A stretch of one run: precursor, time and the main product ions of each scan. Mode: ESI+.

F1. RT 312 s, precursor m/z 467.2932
(198.9649, 33) | (341.2667, 177) | (342.2702, 1000) | (355.0803, 25) | (385.2931, 263) | (387.2992, 229) | (422.2284, 35)

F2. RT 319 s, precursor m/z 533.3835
(89.0598, 113) | (133.0860, 66) | (195.1229, 75) | (363.3109, 598) | (408.3690, 1000)

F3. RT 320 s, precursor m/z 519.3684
(86.0222, 47) | (89.0597, 288) | (113.9005, 42) | (118.1101, 40) | (133.0861, 155) | (177.1120, 70) | (195.1231, 181) | (292.3234, 45) | (363.3109, 1000) | (394.3531, 674) | (408.3691, 776)

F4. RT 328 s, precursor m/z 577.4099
(89.0579, 138) | (89.0640, 37) | (133.0837, 118) | (177.1123, 32) | (239.1491, 65) | (407.3373, 455) | (452.3958, 1000) | (497.4247, 75)

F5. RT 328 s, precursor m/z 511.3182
(371.1643, 60) | (385.2932, 162) | (386.2964, 1000) | (429.3195, 558) | (430.3228, 35) | (431.3254, 486)

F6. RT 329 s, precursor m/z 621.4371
(85.1015, 26) | (89.0598, 219) | (133.0861, 144) | (177.1122, 49) | (257.2478, 31) | (283.1759, 48) | (451.3630, 328) | (496.4213, 1000)

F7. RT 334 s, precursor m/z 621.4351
(85.1014, 39) | (89.0599, 254) | (133.0861, 174) | (177.1122, 51) | (257.2478, 42) | (283.1757, 59) | (451.3635, 326) | (496.4218, 1000) | (541.4501, 78)

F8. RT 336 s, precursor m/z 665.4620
(85.1015, 43) | (89.0598, 360) | (97.1014, 26) | (133.0861, 219) | (177.1127, 55) | (257.2470, 37) | (327.2026, 35) | (495.3906, 177) | (540.4477, 1000) | (585.4742, 41)

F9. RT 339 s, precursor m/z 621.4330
(85.1029, 22) | (89.0553, 36) | (89.0614, 236) | (133.0881, 165) | (177.1124, 65) | (257.2482, 49) | (283.1756, 57) | (301.2739, 23) | (451.3636, 339) | (496.4225, 1000) | (541.4507, 239)

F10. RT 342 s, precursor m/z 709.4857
(85.1014, 49) | (87.0445, 28) | (89.0598, 361) | (133.0858, 213) | (172.9558, 28) | (177.1120, 79) | (232.0195, 27) | (268.7061, 28) | (280.7434, 25) | (339.0480, 28) | (371.2289, 35) | (428.4391, 31) | (539.4177, 186) | (584.4745, 1000) | (584.5685, 52) | (629.5035, 85)

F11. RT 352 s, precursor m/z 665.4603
(85.1013, 31) | (89.0599, 239) | (133.0860, 135) | (177.1123, 44) | (249.2500, 23) | (327.2005, 44) | (367.7986, 36) | (391.1604, 26) | (495.3891, 242) | (540.4476, 1000) | (585.4757, 145) | (647.5410, 25)

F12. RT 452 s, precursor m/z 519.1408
(91.0575, 150) | (149.0451, 237) | (167.0557, 313) | (221.0848, 33) | (223.0635, 36) | (225.0428, 66) | (239.0946, 65) | (266.9995, 29) | (281.0515, 148) | (283.0312, 131) | (299.0623, 1000) | (344.9774, 214) | (359.0292, 84) | (415.0365, 118)

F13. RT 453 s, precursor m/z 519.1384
(91.0575, 171) | (149.0453, 207) | (167.0557, 297) | (221.0848, 36) | (223.0639, 32) | (225.0433, 55) | (239.0956, 64) | (281.0516, 150) | (283.0306, 111) | (299.0623, 1000) | (344.9771, 212) | (359.0287, 69) | (415.0373, 100)

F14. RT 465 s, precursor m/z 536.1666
(91.0575, 110) | (149.0452, 188) | (167.0557, 250) | (221.0850, 36) | (223.0645, 48) | (225.0434, 53) | (239.0955, 72) | (281.0515, 155) | (283.0309, 59) | (299.0622, 1000) | (344.9769, 148) | (359.0290, 87) | (415.0374, 119) | (503.1089, 44)

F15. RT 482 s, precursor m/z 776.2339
(91.0575, 533) | (114.0734, 34) | (149.0448, 128) | (167.0557, 195) | (223.0639, 286) | (225.0434, 252) | (227.0220, 62) | (239.0947, 39) | (266.9981, 32) | (268.9791, 120) | (281.0511, 117) | (283.0304, 37) | (285.0102, 601) | (297.0817, 77) | (299.0622, 790) | (303.0213, 49) | (324.9866, 42) | (341.0190, 55) | (342.9971, 55) | (344.9766, 43) | (355.0703, 1000) | (359.0288, 565) | (371.1021, 264) | (373.0804, 111) | (415.0378, 49) | (429.0898, 213) | (445.1188, 52) | (503.1070, 32)

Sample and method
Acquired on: Q Exactive
Study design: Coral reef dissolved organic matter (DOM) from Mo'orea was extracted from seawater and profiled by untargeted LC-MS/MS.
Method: Q Exactive LC-MS/MS, PPL extract
Run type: blank
Study: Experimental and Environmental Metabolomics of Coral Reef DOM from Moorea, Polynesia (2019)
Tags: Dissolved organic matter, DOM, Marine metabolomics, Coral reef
